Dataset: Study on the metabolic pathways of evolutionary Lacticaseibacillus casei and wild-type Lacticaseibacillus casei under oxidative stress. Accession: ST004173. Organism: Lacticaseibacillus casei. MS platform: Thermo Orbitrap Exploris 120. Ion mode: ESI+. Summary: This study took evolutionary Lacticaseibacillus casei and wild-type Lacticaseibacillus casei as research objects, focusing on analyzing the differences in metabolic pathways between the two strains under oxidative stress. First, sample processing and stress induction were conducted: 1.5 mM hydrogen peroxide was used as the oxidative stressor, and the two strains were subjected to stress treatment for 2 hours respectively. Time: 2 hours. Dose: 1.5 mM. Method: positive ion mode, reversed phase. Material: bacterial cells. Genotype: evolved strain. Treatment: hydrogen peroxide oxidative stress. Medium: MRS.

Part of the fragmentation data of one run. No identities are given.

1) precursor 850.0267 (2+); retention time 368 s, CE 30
Mass I
1375.7682 100
307.2630 92
525.2881 65
569.3139 52
481.2620 52
1376.7642 47
437.2361 45
1417.8695 43
393.2094 36
1461.9037 35

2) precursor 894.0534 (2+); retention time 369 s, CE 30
Mass I
307.2629 100
1463.8169 98
525.2870 68
569.3154 59
481.2619 56
1464.8169 51
613.3436 44
437.2361 36
1505.9178 32
393.2095 31

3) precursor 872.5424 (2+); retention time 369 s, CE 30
Mass I
309.2788 100
1419.7966 71
307.2628 70
525.2872 48
692.6544 40
569.3129 38
1420.7905 37
481.2627 36
437.2355 30
613.3405 27

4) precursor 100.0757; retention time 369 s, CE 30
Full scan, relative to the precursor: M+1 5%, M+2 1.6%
Mass I
100.0756 100
59.0604 3

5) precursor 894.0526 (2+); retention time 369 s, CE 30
Mass I
307.2628 100
1463.8206 91
1464.8175 77
525.2871 77
569.3127 74
481.2601 56
613.3389 45
437.2357 43
1549.9380 38
1505.9259 36

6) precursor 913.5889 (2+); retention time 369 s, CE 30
Mass I
307.2630 100
177.1121 42
309.2787 37
308.2666 21
155.0700 10
310.2831 10
283.1759 8
327.1998 7
175.0959 7
221.1390 6

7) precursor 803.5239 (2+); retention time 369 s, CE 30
Mass I
307.2631 100
177.1121 43
184.0732 31
283.1755 11
308.2647 11
622.6140 10
175.0967 10
287.1477 9
195.1230 9
623.6141 9

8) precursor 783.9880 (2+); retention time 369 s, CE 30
Mass I
309.2786 100
1243.6870 44
307.2625 34
184.0731 26
481.2611 23
1244.6896 22
525.2867 18
437.2348 15
1329.8007 15
1373.8561 14

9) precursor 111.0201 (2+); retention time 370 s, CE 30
Mass I
90.5069 100
111.0201 71
99.5122 63
78.9989 39
88.0042 25
115.9639 12
83.9967 10
91.5046 10
138.9798 7
91.0090 6

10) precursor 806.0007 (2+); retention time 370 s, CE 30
Mass I
1287.7153 100
307.2626 86
1288.7163 48
184.0734 46
481.2623 45
525.2879 45
437.2346 39
1331.7404 36
393.2096 32
1417.8607 31

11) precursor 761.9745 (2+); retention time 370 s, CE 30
Mass I
184.0733 100
1199.6608 30
307.2628 22
1200.6558 14
481.2622 14
437.2367 12
185.0768 12
551.3293 11
525.2887 10
1329.8127 10

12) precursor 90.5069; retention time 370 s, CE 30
Mass I
44.0495 100
72.0808 4
88.0041 2
61.0816 2
40.9159 2

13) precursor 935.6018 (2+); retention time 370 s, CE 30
Mass I
307.2630 100
177.1121 36
853.5086 12
308.2662 10
155.0702 8
175.0963 7
853.9929 7
283.1763 6
309.2802 6
551.3291 6

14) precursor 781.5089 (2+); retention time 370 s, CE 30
Mass I
307.2631 100
177.1121 39
309.2789 15
308.2675 12
155.0699 12
239.1485 11
175.0968 10
221.1377 8
195.1232 8
283.1741 7

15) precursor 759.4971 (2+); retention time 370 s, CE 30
Mass I
184.0733 100
307.2629 98
313.2728 57
177.1120 42
339.2901 18
239.1490 17
314.2772 17
308.2661 15
155.0703 13
283.1761 13

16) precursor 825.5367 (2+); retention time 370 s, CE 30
Mass I
307.2632 100
184.0733 48
177.1121 39
309.2784 27
308.2661 13
155.0699 10
239.1483 10
283.1773 8
175.0963 7
289.2530 7

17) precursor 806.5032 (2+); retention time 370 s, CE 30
Mass I
1287.7153 100
307.2633 82
481.2612 59
1288.7177 54
525.2881 52
1331.7472 38
569.3140 37
437.2353 36
1417.8668 35
1373.8351 30

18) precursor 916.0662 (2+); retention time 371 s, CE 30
Mass I
1507.8441 100
307.2630 99
569.3146 54
1508.8420 50
525.2880 49
309.2783 43
481.2614 41
613.3413 37
1593.9773 33
437.2347 30

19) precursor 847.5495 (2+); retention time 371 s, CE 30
Mass I
666.6391 100
307.2630 89
667.6430 72
282.2791 47
177.1120 29
648.6300 20
300.2897 18
264.2684 17
649.6323 13
308.2674 11

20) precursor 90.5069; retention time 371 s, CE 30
Mass I
45.0529 100

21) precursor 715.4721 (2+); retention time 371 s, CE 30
Mass I
307.2630 100
306.2812 48
177.1120 29
282.2779 19
339.2891 18
308.2661 14
239.1485 11
155.0704 9
309.2779 8
199.0966 8

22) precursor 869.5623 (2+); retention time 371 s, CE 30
Mass I
307.2629 100
177.1120 36
309.2783 25
308.2663 15
155.0702 11
283.1750 9
175.0964 8
239.1484 6
327.2017 6
221.1373 6

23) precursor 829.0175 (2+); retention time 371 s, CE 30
Mass I
309.2784 100
1332.7427 78
307.2628 58
1331.7439 46
525.2878 37
481.2614 36
1418.8680 31
437.2354 30
1462.8901 30
569.3126 29

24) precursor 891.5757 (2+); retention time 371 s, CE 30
Mass I
307.2631 100
177.1120 32
308.2665 20
155.0701 8
175.0963 7
283.1748 7
327.2014 5
289.2529 5
239.1487 5
309.2767 5

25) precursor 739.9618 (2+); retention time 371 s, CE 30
Mass I
309.2786 100
1155.6346 37
307.2630 25
306.2799 18
1199.6538 16
1156.6368 16
437.2358 14
481.2619 12
433.2311 11
1241.7617 10

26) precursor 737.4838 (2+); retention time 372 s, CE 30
Mass I
307.2632 100
177.1122 40
309.2787 16
308.2657 15
155.0706 14
195.1234 10
239.1493 10
283.1758 10
433.2321 9
157.0859 8

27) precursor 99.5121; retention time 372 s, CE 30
Mass I
69.0335 100
58.0290 57
83.0856 47
82.0653 38
65.0703 32
42.9784 32
72.0445 31

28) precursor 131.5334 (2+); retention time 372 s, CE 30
Mass I
111.0201 100
90.5069 56
99.5121 47
86.0964 41
131.5334 14
112.0178 12
88.0042 10
111.5218 9
78.9989 7
91.5046 6

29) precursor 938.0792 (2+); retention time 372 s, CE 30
Mass I
1551.8688 100
307.2629 93
1552.8766 46
525.2870 41
569.3136 32
613.3383 30
481.2613 29
1593.9697 29
437.2362 27
1682.0332 26

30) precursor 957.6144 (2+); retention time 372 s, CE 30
Mass I
307.2632 100
177.1119 34
309.2788 34
308.2667 17
874.5226 9
175.0958 8
876.0217 8
155.0703 8
310.2818 7
239.1493 6

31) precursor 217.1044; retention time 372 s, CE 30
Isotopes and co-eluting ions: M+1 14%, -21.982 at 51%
Mass I
217.1046 100
107.9892 1
215.0490 1
58.9397 1

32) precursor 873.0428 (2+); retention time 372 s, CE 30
Mass I
1420.7969 100
307.2632 81
1419.8043 54
1421.7888 43
525.2883 43
309.2783 41
569.3127 35
481.2620 34
1464.8242 32
692.6544 30

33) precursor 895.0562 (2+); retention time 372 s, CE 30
Mass I
1464.8209 100
307.2630 75
1463.8293 55
1465.8176 42
525.2885 38
569.3132 37
481.2616 33
1550.9440 33
1508.8501 31
308.2666 30

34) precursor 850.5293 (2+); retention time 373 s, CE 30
Mass I
1375.7689 100
307.2630 85
1376.7667 65
525.2884 43
481.2613 37
1419.7996 33
569.3134 33
437.2353 30
1505.9132 23
1461.8903 23

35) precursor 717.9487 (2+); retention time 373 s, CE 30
Mass I
1111.6082 100
308.2957 100
306.2794 91
307.2786 84
282.2792 61
1155.6340 51
184.0732 39
1112.6042 36
437.2350 33
1241.7577 32

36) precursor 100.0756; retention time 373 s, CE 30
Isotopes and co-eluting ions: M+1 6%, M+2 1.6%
Mass I
100.0756 100
59.0604 3

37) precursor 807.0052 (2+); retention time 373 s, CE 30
Mass I
1288.7170 100
307.2634 65
1287.7189 51
1289.7209 44
1332.7440 42
481.2609 36
525.2858 32
437.2352 29
1374.8447 28
1418.8706 28

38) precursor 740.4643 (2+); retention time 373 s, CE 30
Mass I
309.2789 100
1155.6361 63
307.2628 46
740.4564 38
1156.6364 37
1199.6646 31
306.2794 27
481.2622 27
437.2359 25
1285.7836 18

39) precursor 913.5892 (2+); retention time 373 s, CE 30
Mass I
307.2631 100
177.1120 30
309.2786 17
308.2663 13
831.4958 8
155.0701 7
175.0966 6
283.1754 6
289.2527 5
221.1387 5

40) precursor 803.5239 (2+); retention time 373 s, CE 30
Mass I
307.2630 100
177.1121 31
308.2663 19
239.1488 9
155.0701 9
283.1751 8
184.0735 8
175.0963 7
331.1750 6
327.2017 5

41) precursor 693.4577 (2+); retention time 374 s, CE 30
Mass I
282.2792 100
307.2628 98
693.4480 66
353.2663 60
283.2822 38
177.1121 36
363.2868 16
1029.1191 16
309.2786 13
308.2658 13

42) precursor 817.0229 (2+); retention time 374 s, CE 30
Mass I
184.0733 100
307.2629 87
636.6298 39
309.2783 28
177.1119 24
1593.9805 12
185.0770 12
308.2666 11
155.0702 11
637.6339 10

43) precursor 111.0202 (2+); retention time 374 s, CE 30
Mass I
90.5069 100
111.0201 67
99.5122 55
78.9989 42
88.0042 27
115.9640 11
83.9967 11
91.5046 9
138.9799 8
69.9936 8

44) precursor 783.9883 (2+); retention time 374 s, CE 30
Mass I
1243.6882 100
307.2628 65
1287.7131 43
309.2785 41
1244.6886 41
481.2616 33
525.2875 28
437.2356 26
1373.8400 24
184.0731 22

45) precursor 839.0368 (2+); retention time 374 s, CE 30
Mass I
307.2630 100
309.2790 79
177.1123 28
310.2819 26
184.0736 17
308.2664 16
155.0702 12
1639.0110 10
289.2541 7
327.2010 6

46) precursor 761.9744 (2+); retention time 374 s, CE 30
Mass I
184.0732 100
1199.6608 77
307.2629 53
1243.6877 36
1200.6619 31
481.2615 24
437.2364 22
525.2877 18
1244.6879 17
1329.8099 17

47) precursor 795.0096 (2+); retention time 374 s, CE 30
Mass I
309.2788 100
307.2632 87
551.3269 34
607.3906 28
184.0733 27
177.1121 22
495.2657 21
310.2826 17
308.2665 14
155.0703 12

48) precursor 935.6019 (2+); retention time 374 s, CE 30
Mass I
307.2631 100
177.1120 29
853.5068 16
308.2664 14
854.0149 7
283.1746 6
309.2791 6
155.0699 6
175.0968 6
852.5058 5

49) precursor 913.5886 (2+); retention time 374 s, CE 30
Mass I
307.2630 100
308.2664 35
177.1121 32
309.2778 19
830.4885 9
830.9960 8
155.0702 8
175.0960 8
239.1487 8
283.1752 6

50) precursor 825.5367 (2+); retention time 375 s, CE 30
Mass I
307.2630 100
177.1121 28
184.0732 24
308.2651 11
309.2788 10
283.1754 7
155.0701 7
175.0965 7
239.1487 6
195.1228 6

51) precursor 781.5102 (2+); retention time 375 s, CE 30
Mass I
307.2631 100
177.1121 32
308.2666 15
309.2776 13
155.0699 9
283.1758 9
239.1486 8
195.1223 7
419.2261 6
287.1490 6

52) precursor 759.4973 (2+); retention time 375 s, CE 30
Mass I
307.2630 100
184.0734 40
177.1122 28
313.2727 18
308.2653 13
239.1495 9
283.1754 8
287.1494 7
195.1223 7
314.2764 7

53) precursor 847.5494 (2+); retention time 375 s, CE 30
Mass I
307.2630 100
666.6388 64
667.6425 44
282.2790 29
177.1122 28
308.2660 14
300.2894 13
648.6282 13
264.2686 11
649.6348 9

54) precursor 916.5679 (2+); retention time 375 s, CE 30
Mass I
1507.8475 100
307.2630 100
1508.8480 77
525.2881 43
569.3126 36
481.2626 35
1551.8806 30
916.5574 27
1509.8552 27
437.2357 26

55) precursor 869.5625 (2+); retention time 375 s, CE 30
Mass I
307.2630 100
177.1120 30
308.2664 15
309.2787 10
175.0960 7
155.0700 7
283.1749 6
239.1481 6
221.1381 5
289.2533 5

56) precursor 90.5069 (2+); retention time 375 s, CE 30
Mass I
44.0495 100
72.0804 3
129.0850 3
131.6283 2
63.5771 2
45.0528 2
56.6208 2
43.3489 2

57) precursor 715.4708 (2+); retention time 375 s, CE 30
Mass I
307.2629 100
177.1118 28
306.2799 18
715.4680 18
308.2666 14
339.2902 12
155.0697 11
239.1483 9
199.0963 9
195.1227 8

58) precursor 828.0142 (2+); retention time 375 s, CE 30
Mass I
1331.7393 100
307.2628 68
1375.7643 46
1332.7411 45
481.2620 29
525.2874 26
437.2363 20
1461.8851 19
1376.7659 18
393.2089 17

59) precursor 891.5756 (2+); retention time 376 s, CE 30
Mass I
307.2630 100
177.1121 25
308.2668 13
809.4814 8
175.0966 8
155.0702 7
309.2791 6
327.2005 5
283.1753 5
289.2522 5

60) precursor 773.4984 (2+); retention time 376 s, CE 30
Mass I
307.2631 100
184.0733 52
177.1121 25
773.4966 24
308.2666 20
239.1478 11
155.0706 10
283.1756 7
309.2769 7
1506.9247 6

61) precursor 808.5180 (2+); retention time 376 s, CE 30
Mass I
307.2631 100
1593.9779 50
1594.9777 32
177.1115 23
262.2540 19
308.2666 15
309.2785 11
184.0727 8
226.9298 7
155.0704 6

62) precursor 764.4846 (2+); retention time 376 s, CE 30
Mass I
307.2631 100
1505.9260 59
1506.9087 44
184.0735 31
177.1116 20
308.2658 15
309.2763 10
457.2267 10
185.0758 9
155.0699 8

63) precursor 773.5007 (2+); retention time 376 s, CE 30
Mass I
307.2631 100
184.0733 46
773.4981 26
177.1120 26
308.2661 18
155.0699 10
309.2783 8
1506.9116 8
239.1494 7
375.2023 7

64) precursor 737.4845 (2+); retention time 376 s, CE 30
Mass I
307.2630 100
177.1121 28
308.2667 15
309.2782 10
155.0697 9
239.1491 8
195.1231 7
199.0969 7
243.1222 6
283.1746 6

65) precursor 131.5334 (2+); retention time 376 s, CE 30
Mass I
111.0202 100
90.5069 65
99.5122 52
86.0964 40
131.5334 15
112.0178 13
88.0042 11
78.9989 10
91.5046 9
111.5218 9

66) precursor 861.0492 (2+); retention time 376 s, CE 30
Mass I
307.2629 100
177.1121 29
308.2675 21
309.2772 13
680.6537 12
1683.0322 11
681.6614 10
297.2797 9
155.0705 8
239.1492 6

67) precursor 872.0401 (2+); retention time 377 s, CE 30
Mass I
1419.7942 100
307.2631 74
1420.7881 47
1463.8203 31
525.2880 26
481.2620 24
569.3146 19
1505.9214 17
1549.9446 17
309.2786 17

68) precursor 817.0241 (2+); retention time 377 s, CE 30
Mass I
307.2630 100
184.0732 50
177.1119 24
308.2669 18
636.6298 17
637.6332 15
309.2787 11
1594.9651 9
155.0700 9
239.1486 7

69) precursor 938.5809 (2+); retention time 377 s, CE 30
Mass I
1551.8745 100
307.2629 92
1552.8722 66
569.3145 32
525.2884 31
613.3391 26
1595.9178 25
481.2617 25
437.2356 22
1553.8821 19

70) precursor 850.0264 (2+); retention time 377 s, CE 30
Mass I
1375.7661 100
307.2631 70
1376.7622 50
1419.7904 40
481.2625 27
525.2882 25
437.2353 19
1461.8893 18
1420.7865 17
569.3137 17

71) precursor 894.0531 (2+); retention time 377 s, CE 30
Mass I
1463.8198 100
307.2629 79
1464.8196 52
1507.8435 29
525.2878 26
569.3129 24
481.2612 23
1549.9342 20
437.2352 20
1505.9155 17

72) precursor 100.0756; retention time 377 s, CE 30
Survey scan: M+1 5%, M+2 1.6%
Mass I
100.0756 100
59.0604 3

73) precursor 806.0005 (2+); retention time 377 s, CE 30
Mass I
1287.7136 100
307.2630 64
1288.7153 47
1331.7419 45
437.2352 22
1332.7446 21
481.2614 20
525.2869 18
1417.8634 18
1373.8434 17

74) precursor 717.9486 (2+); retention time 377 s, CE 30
Mass I
1111.6077 100
1155.6348 66
307.2671 45
1112.6117 43
306.2795 34
308.2983 32
1156.6382 30
282.2791 24
1417.8632 23
437.2348 22

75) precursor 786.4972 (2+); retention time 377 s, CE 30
Mass I
184.0732 100
307.2629 19
1549.9384 11
1550.9449 7
177.1116 4
308.2669 3
309.2787 3
339.2885 2
313.2711 2
1246.6970 2

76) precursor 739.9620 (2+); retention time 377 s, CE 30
Mass I
1155.6338 100
1199.6609 61
307.2628 55
1156.6353 42
1200.6624 29
309.2786 23
437.2349 20
481.2625 19
1461.8879 18
525.2870 17

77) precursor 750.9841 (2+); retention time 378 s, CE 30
Mass I
307.2630 100
309.2785 66
177.1122 21
551.3286 19
308.2652 14
607.3900 13
155.0709 11
310.2808 9
184.0738 8
1462.8710 8

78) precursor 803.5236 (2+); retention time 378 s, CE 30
Mass I
307.2629 100
177.1120 24
308.2664 14
283.1742 8
155.0703 8
184.0730 8
175.0964 6
239.1491 6
289.2517 5
221.1385 5

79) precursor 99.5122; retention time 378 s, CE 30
Mass I
69.0335 100
83.0858 75
58.0291 75
40.9037 36
63.9566 34

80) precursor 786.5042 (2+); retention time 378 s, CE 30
Mass I
184.0733 100
307.2632 21
1549.9415 12
1550.9437 7
308.2651 3
177.1129 3
309.2783 3
339.2900 2
313.2733 2
1551.9663 1

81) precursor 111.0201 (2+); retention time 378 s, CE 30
Mass I
90.5069 100
111.0202 71
99.5122 57
78.9989 40
88.0042 25
83.9968 12
115.9640 11
91.5046 9
133.9745 7
138.9801 7

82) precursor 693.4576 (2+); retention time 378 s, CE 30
Mass I
307.2631 100
282.2790 43
353.2661 28
177.1117 27
283.2829 20
308.2657 15
195.1225 12
155.0702 12
287.1488 9
309.2779 9

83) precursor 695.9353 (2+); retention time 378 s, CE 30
Mass I
1067.5825 100
1111.6084 80
309.2787 55
307.2632 51
1068.5819 37
1112.6101 28
1373.8361 27
678.6401 26
437.2354 22
1374.8319 19

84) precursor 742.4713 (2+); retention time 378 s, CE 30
Mass I
307.2624 100
1461.8907 93
306.2791 73
308.2982 61
1462.8867 52
177.1116 21
309.2774 14
339.2898 10
310.2807 9
1463.9049 8

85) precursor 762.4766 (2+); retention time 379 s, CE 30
Mass I
1199.6604 100
307.2627 61
1243.6876 60
184.0732 50
1200.6622 49
1244.6871 32
481.2618 21
437.2351 18
1201.6614 16
1505.9193 14

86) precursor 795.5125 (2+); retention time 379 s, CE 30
Mass I
307.2631 100
309.2785 31
177.1121 24
308.2659 19
184.0730 14
552.3322 11
310.2815 11
551.3279 9
155.0699 9
323.2950 8

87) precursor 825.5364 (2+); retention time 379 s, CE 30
Mass I
307.2631 100
177.1120 23
184.0734 20
308.2659 13
309.2789 7
283.1751 7
239.1485 7
175.0962 7
155.0699 6
289.2535 5

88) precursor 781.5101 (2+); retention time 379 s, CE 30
Mass I
307.2631 100
177.1120 23
308.2671 14
239.1489 9
283.1743 7
155.0701 7
309.2795 6
195.1218 6
289.2505 6
245.2253 5

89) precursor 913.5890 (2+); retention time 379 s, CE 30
Mass I
307.2630 100
177.1121 24
913.5773 17
309.2784 16
831.4954 14
308.2664 13
830.4928 7
155.0701 6
175.0966 6
289.2519 5

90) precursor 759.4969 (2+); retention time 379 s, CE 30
Mass I
307.2630 100
184.0734 26
177.1121 25
308.2665 14
313.2726 14
155.0701 10
239.1482 8
175.0965 7
283.1748 7
195.1230 6

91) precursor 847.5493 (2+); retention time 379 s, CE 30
Mass I
307.2630 100
666.6390 56
667.6429 41
177.1119 25
282.2790 22
308.2664 12
648.6278 12
300.2907 9
649.6302 8
264.2680 8

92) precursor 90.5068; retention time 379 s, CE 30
Mass I
44.0495 100
72.0805 3

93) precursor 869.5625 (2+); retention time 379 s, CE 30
Mass I
307.2631 100
177.1120 26
308.2665 18
309.2786 12
155.0701 7
175.0964 6
283.1743 6
239.1488 6
289.2529 5
351.2898 5

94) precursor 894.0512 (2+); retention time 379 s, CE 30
Mass I
1463.8210 100
307.2633 80
1464.8177 54
1507.8472 33
525.2884 27
481.2623 26
569.3140 21
1593.9656 18
1549.9456 18
1505.9172 18

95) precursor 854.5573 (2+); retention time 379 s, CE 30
Mass I
307.2633 100
177.1122 31
308.2668 18
309.2769 12
155.0708 10
239.1486 7
175.0965 7
184.0738 6
195.1231 6
321.2790 6

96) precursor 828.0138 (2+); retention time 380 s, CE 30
Mass I
1331.7391 100
307.2632 69
1332.7429 46
1375.7648 37
481.2628 21
525.2890 21
437.2371 17
1376.7631 17
1461.8881 16
1417.8719 14

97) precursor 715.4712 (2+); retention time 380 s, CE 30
Mass I
307.2629 100
177.1121 27
306.2787 19
308.2657 15
155.0704 10
243.1222 9
239.1492 9
195.1220 7
287.1487 6
199.0960 6

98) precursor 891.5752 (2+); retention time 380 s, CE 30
Mass I
307.2631 100
177.1120 25
308.2668 18
309.2776 10
808.4788 7
175.0962 7
283.1761 5
155.0705 5
289.2529 5
239.1485 4

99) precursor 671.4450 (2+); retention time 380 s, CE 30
Mass I
307.2630 100
282.2792 82
652.6237 70
653.6276 67
671.4424 42
264.2684 37
300.2901 34
177.1122 29
283.2825 28
634.6122 24

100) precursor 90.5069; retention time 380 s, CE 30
Mass I
44.0496 100
45.0527 70
48.4591 59
44.9258 55
80.3402 48

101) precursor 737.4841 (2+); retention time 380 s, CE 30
Mass I
307.2630 100
177.1119 24
308.2663 15
239.1481 9
309.2778 8
155.0707 8
195.1218 7
283.1732 6
331.1758 6
263.2368 6

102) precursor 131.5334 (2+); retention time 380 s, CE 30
Mass I
111.0201 100
90.5069 71
99.5122 53
86.0964 40
112.0178 13
131.5334 13
88.0042 11
78.9989 9
91.5046 9
111.5218 8

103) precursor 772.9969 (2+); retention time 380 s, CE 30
Mass I
307.2629 100
184.0732 62
177.1120 23
308.2660 13
1505.9200 9
155.0702 9
1506.9174 9
309.2773 9
239.1482 9
195.1219 7

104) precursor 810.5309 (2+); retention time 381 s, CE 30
Mass I
307.2630 100
184.0732 73
264.2684 41
177.1123 33
308.2659 20
309.2783 12
175.0969 11
155.0704 10
630.6230 9
239.1497 8

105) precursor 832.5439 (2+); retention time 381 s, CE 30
Mass I
307.2629 100
184.0733 60
652.6260 53
177.1120 29
282.2785 21
355.0699 20
651.6460 18
308.2663 15
300.2900 11
634.6151 11

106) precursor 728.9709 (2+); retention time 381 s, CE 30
Mass I
307.2631 100
339.2892 30
177.1119 20
308.2667 13
155.0706 8
245.2271 8
1417.8691 7
337.2734 7
239.1485 7
390.2776 7

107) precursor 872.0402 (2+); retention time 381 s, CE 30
Mass I
1419.7942 100
307.2630 72
1420.7891 48
1463.8193 34
525.2874 21
481.2628 18
309.2780 18
569.3143 18
692.6559 18
1549.9423 16

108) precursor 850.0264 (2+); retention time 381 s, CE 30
Mass I
1375.7677 100
307.2631 74
1376.7620 45
1419.7937 36
481.2614 23
525.2873 19
1420.7816 17
1461.8900 16
437.2351 15
1505.9196 15

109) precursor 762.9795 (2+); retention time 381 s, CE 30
Mass I
1200.6622 100
184.0733 86
1199.6614 65
1244.6932 55
307.2630 54
1201.6643 36
309.2792 31
1243.6979 28
308.2662 22
1245.6887 19

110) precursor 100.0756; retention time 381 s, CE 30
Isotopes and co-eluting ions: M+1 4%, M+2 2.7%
Mass I
100.0756 100
59.0604 4

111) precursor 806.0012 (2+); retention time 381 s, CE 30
Mass I
1287.7126 100
307.2629 66
1288.7159 41
1331.7404 41
1332.7423 20
481.2617 19
525.2890 17
437.2355 14
1373.8387 14
184.0734 14

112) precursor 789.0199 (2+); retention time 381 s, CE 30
Mass I
184.0732 100
307.2631 22
177.1121 7
185.0769 7
308.2654 4
155.0700 3
309.2785 3
239.1490 2
195.1224 2
175.0966 2

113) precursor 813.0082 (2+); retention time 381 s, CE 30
Mass I
184.0733 100
1301.7262 16
307.2628 15
1302.7380 7
1345.7544 7
481.2621 6
525.2889 5
185.0772 4
1346.7551 4
437.2373 4

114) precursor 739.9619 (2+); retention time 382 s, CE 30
Mass I
1155.6343 100
1199.6604 59
307.2631 49
1156.6375 39
1200.6588 28
1461.8878 20
309.2779 16
481.2602 15
437.2354 14
1241.7670 13

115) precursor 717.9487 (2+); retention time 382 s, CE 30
Mass I
1111.6091 100
1155.6356 69
307.2591 45
1112.6116 40
1156.6378 28
306.2788 27
1417.8616 25
308.2997 19
1418.8633 16
437.2366 16

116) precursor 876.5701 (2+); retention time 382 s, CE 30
Mass I
307.2631 100
177.1123 25
308.2660 11
155.0699 9
213.1129 8
577.5128 8
239.1483 8
309.2767 7
175.0962 7
289.2519 5

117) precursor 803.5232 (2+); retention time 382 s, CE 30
Mass I
307.2631 100
177.1118 24
308.2674 12
184.0733 8
622.6120 6
175.0965 6
239.1491 5
155.0702 5
283.1752 5
309.2779 4

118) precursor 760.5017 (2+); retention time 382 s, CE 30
Mass I
184.0733 100
307.2632 72
308.2667 34
309.2784 24
177.1122 20
313.2728 8
239.1496 7
175.0962 7
155.0703 6
1475.9010 5
